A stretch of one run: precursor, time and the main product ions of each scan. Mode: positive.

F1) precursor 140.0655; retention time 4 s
data <- data.frame(mz = c(140.0680, 96.0787, 52.9972, 82.0605, 97.0818, 57.9333, 56.9664, 70.9552, 113.9614, 72.9359, 51.9394, 95.9733, 85.9264, 81.0556, 97.0655, 58.0681, 96.9205),
  intensity = c(100, 58, 8, 4, 4, 3, 3, 3, 3, 3, 3, 2, 2, 2, 2, 2, 2))

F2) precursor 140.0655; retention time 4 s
data <- data.frame(mz = c(96.0778, 140.0664, 80.9949, 81.0542, 84.0798, 122.9551, 121.9535, 79.0350, 56.9645, 56.9402, 82.0620, 52.9959, 84.9251, 96.9232, 114.8800, 112.9131, 115.0468, 57.9380),
  intensity = c(100, 42, 37, 34, 31, 26, 25, 19, 18, 15, 13, 13, 12, 11, 8, 8, 8, 8))

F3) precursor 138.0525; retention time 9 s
data <- data.frame(mz = c(138.0549, 96.0774, 81.9378, 94.0619, 65.0379, 81.0529, 72.9371, 52.9995, 92.0510, 93.9742, 96.9415, 93.0551, 74.0940, 96.9243, 79.0395, 109.9459, 70.9560, 78.0333),
  intensity = c(100, 40, 31, 14, 6, 5, 5, 5, 4, 3, 3, 2, 2, 2, 2, 2, 1, 1))

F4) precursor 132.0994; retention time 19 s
data <- data.frame(mz = c(58.0658, 59.0728, 74.9194, 79.0522, 77.0370),
  intensity = c(100, 10, 9, 9, 5))

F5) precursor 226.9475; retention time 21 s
data <- data.frame(mz = c(90.9768, 158.9639, 209.0396, 143.0072, 91.9807, 131.0084, 62.9821, 212.1225, 170.8763),
  intensity = c(100, 14, 11, 10, 6, 5, 4, 4, 3))

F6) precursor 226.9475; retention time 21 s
data <- data.frame(mz = c(90.9760, 62.9791, 119.0063, 116.9913, 161.0143, 182.0601, 143.0074, 140.0956, 131.0111, 97.0497, 116.9310),
  intensity = c(100, 60, 46, 37, 30, 24, 23, 19, 16, 8, 5))

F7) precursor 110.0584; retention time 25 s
data <- data.frame(mz = c(54.0257, 82.0571, 65.0284, 55.0457, 67.0314, 80.0416, 92.0394, 95.0234, 94.0172, 68.0388, 82.0270, 81.0444, 81.9264, 55.0198, 78.0222, 72.0739, 108.0298, 93.0448),
  intensity = c(100, 58, 53, 39, 34, 33, 24, 23, 19, 19, 18, 16, 14, 11, 10, 10, 9, 7))

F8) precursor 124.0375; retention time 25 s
data <- data.frame(mz = c(80.0395, 78.0261, 70.0546, 110.0126, 54.0233, 97.9228, 83.0577, 84.0382, 106.0188, 68.0403, 96.9833, 79.0456, 69.0613, 106.0544, 85.0037, 65.9610, 109.0451, 96.0671),
  intensity = c(100, 88, 62, 43, 36, 32, 31, 24, 22, 15, 13, 12, 11, 10, 10, 5, 5, 5))

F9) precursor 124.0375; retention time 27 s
data <- data.frame(mz = c(80.0436, 78.0258, 83.0318, 79.0465, 97.0183, 79.0334, 97.0031, 80.0964, 85.0282, 55.0471, 106.0182, 81.0619, 84.0380),
  intensity = c(100, 44, 21, 13, 12, 11, 8, 7, 7, 7, 7, 6, 6))

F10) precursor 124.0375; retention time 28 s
data <- data.frame(mz = c(124.0364, 70.0624, 80.0457, 81.0523, 109.0494, 106.0229, 82.9523, 83.0550, 78.0320, 55.9311, 96.0745, 55.0492, 54.0279, 96.9307),
  intensity = c(100, 5, 5, 3, 2, 2, 2, 2, 2, 1, 1, 1, 1, 1))

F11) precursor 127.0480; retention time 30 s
data <- data.frame(mz = c(110.0102, 84.0319, 56.0369, 109.0265, 70.0520, 55.0262, 54.0229, 83.0355, 102.0178, 86.0459, 82.0177, 73.0529, 99.0794, 111.0100, 70.9836, 69.0200, 112.0601, 95.9958),
  intensity = c(100, 51, 29, 27, 20, 18, 16, 12, 11, 9, 8, 8, 7, 6, 6, 6, 5, 5))

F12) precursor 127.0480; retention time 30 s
data <- data.frame(mz = c(77.0259, 54.0238, 56.0387, 59.0234, 102.0350, 50.0058, 51.0102, 78.0259, 55.0283, 68.0373, 55.0206, 99.0082, 56.9315, 94.0523, 53.9281, 103.0398),
  intensity = c(100, 44, 28, 24, 21, 18, 16, 14, 11, 10, 8, 7, 4, 3, 3, 2))

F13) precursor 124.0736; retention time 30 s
data <- data.frame(mz = c(54.0225, 80.0382, 53.0295, 58.0186, 70.0525, 82.0511, 78.0226, 53.9386, 56.0366, 79.0276, 110.0453, 52.0105, 83.0348, 81.9490, 79.0415, 70.9814, 109.0367, 63.0093),
  intensity = c(100, 95, 60, 40, 27, 25, 19, 19, 17, 14, 14, 14, 14, 14, 12, 12, 11, 11))

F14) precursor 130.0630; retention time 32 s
data <- data.frame(mz = c(77.0309, 51.0174, 58.0592, 103.0464, 90.0384, 117.0512, 78.0344, 89.0291, 52.0237, 55.0156, 57.0251, 53.0329, 104.0447, 118.0422, 52.0120, 63.0167, 65.0309, 93.0368),
  intensity = c(100, 24, 18, 11, 7, 7, 6, 6, 5, 4, 4, 4, 3, 3, 3, 2, 2, 2))

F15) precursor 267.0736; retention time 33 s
data <- data.frame(mz = c(203.0683, 176.0449, 225.0212, 211.1283, 146.0529, 181.0848, 61.0040, 112.9792, 204.0683, 252.0681, 69.0355, 176.8205, 242.0860, 177.0474, 198.0280, 134.0490, 202.9586, 162.0942),
  intensity = c(100, 73, 70, 52, 50, 45, 36, 32, 27, 25, 24, 20, 20, 17, 14, 13, 11, 6))

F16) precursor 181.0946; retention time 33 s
data <- data.frame(mz = c(125.0620, 84.0352, 70.0576, 139.0387, 126.0631, 68.0443, 97.0679, 164.1011, 119.0387, 153.0940, 93.0647, 56.0443, 85.9015, 72.9276, 122.0826, 86.0562, 77.0317, 136.0861),
  intensity = c(100, 36, 30, 15, 15, 11, 11, 10, 9, 9, 8, 8, 8, 7, 7, 7, 6, 6))

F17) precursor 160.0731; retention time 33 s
data <- data.frame(mz = c(132.0691, 134.0496, 115.0493, 130.0539, 120.0697, 67.0369, 116.0412, 121.0531, 118.0548, 132.0472, 105.0624, 145.0677, 107.0416, 104.0513, 133.0706, 117.0479, 145.0502, 143.0602),
  intensity = c(100, 69, 65, 51, 39, 39, 29, 28, 26, 25, 23, 22, 21, 19, 16, 15, 12, 8))

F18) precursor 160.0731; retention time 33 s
data <- data.frame(mz = c(130.0554, 132.0724, 105.0604, 131.0628, 142.0571, 117.0496, 89.0295, 115.0457, 106.0565, 143.0690, 78.0388, 104.0583, 69.0260, 133.0453, 133.0745, 135.0387, 93.0468, 116.0554),
  intensity = c(100, 48, 26, 19, 17, 17, 17, 16, 16, 15, 14, 14, 14, 13, 12, 12, 12, 11))

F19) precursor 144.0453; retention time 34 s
data <- data.frame(mz = c(112.0090, 113.0168, 70.9837, 65.0280, 84.9981, 80.0383, 91.0427, 71.9929, 78.0238, 55.0316, 53.0292, 86.9945, 66.0234, 117.0491, 114.0198, 77.0315, 68.0350, 126.0254),
  intensity = c(100, 50, 42, 40, 35, 29, 27, 22, 14, 13, 13, 9, 8, 8, 8, 7, 7, 6))

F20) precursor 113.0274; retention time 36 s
data <- data.frame(mz = c(113.0286, 70.9931, 85.0086, 80.0489, 71.9995, 55.0404, 72.9347, 53.0375, 52.0297, 54.0443, 81.0556, 70.9697, 98.0041, 56.9417, 56.9686, 85.9351, 96.0051, 87.0203),
  intensity = c(100, 50, 39, 38, 27, 23, 15, 12, 12, 11, 10, 9, 8, 8, 7, 7, 7, 5))

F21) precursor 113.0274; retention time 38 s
data <- data.frame(mz = c(113.0278, 70.9947, 80.0470, 98.0040, 55.0439, 86.0130, 59.0506, 79.0353, 72.9365, 58.0640, 85.0062, 56.0540, 53.0348, 72.0014, 73.9958, 77.0373, 56.9378, 70.9563),
  intensity = c(100, 13, 5, 5, 4, 3, 3, 3, 3, 3, 3, 2, 2, 2, 2, 2, 2, 1))

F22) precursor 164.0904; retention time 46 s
data <- data.frame(mz = c(164.0921, 136.0744, 136.1103, 136.9672, 121.0560, 108.0779, 56.9659, 131.0561, 93.0268, 55.0174, 149.0036, 98.0585, 137.1125, 138.0374, 123.9532, 138.0547, 108.0423, 147.0897),
  intensity = c(100, 27, 17, 10, 10, 9, 9, 8, 8, 7, 7, 7, 7, 7, 6, 6, 5, 5))

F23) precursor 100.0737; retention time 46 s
data <- data.frame(mz = c(72.9360, 100.0739, 77.0357, 60.9873, 71.9254, 59.0056, 78.0418, 82.0629, 55.0536, 57.0680, 51.0203, 71.9558, 56.0526, 55.9318, 76.0305, 70.0637, 85.0068, 83.0542),
  intensity = c(100, 36, 20, 15, 14, 11, 7, 6, 6, 6, 5, 4, 4, 3, 3, 3, 3, 2))

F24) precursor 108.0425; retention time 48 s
data <- data.frame(mz = c(80.0332, 81.9199, 53.0233, 81.0384, 55.0024, 55.0402, 82.0492, 95.0536, 68.9501, 81.0178, 82.0263, 93.0547, 65.0220, 83.0425, 91.0351, 69.0320, 83.0303, 84.0305),
  intensity = c(100, 73, 55, 28, 16, 14, 13, 12, 11, 10, 9, 9, 7, 6, 6, 6, 6, 5))

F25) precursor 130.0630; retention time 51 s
data <- data.frame(mz = c(77.0190, 51.0055, 58.0475, 78.0201, 102.0230, 103.0322, 90.0254, 104.0271, 52.0016, 75.0022, 63.0024, 79.0231, 52.0123, 66.0317, 65.0193, 79.0318),
  intensity = c(100, 40, 28, 10, 8, 6, 3, 3, 3, 3, 2, 2, 2, 2, 2, 2))

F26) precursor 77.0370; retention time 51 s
data <- data.frame(mz = c(51.0050, 53.0202, 63.9794, 62.9414, 52.0112, 49.9961, 64.0071, 74.9995, 54.0165),
  intensity = c(100, 34, 9, 6, 3, 3, 3, 2, 2))

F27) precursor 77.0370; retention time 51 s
data <- data.frame(mz = c(51.0054, 49.9972, 51.9994, 53.0213, 61.9956, 75.0002, 52.0148, 74.9019, 62.9691),
  intensity = c(100, 19, 10, 10, 7, 5, 4, 3, 3))

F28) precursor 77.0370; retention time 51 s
data <- data.frame(mz = c(49.9978, 51.0054, 52.0066, 60.9846, 73.9941, 51.9214),
  intensity = c(100, 71, 17, 8, 8, 2))

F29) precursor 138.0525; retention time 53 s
data <- data.frame(mz = c(65.0565, 75.0418, 77.0568, 93.0773, 51.0391, 78.0618, 55.0719, 95.0172, 80.0688, 109.0952, 68.0672, 53.0554, 67.0703, 74.0321, 63.0383, 66.0624, 79.0599, 55.9535),
  intensity = c(100, 56, 44, 35, 31, 12, 11, 10, 10, 9, 8, 7, 6, 5, 5, 5, 5, 4))

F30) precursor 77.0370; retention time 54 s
data <- data.frame(mz = c(51.0397, 53.0543, 51.9560, 52.0459),
  intensity = c(100, 14, 6, 4))

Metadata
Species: Antarctic bacteria
Instrument: Agilent QTOF
Sample: treatment: sodium nitroprusside (SNP); medium: IMA
Data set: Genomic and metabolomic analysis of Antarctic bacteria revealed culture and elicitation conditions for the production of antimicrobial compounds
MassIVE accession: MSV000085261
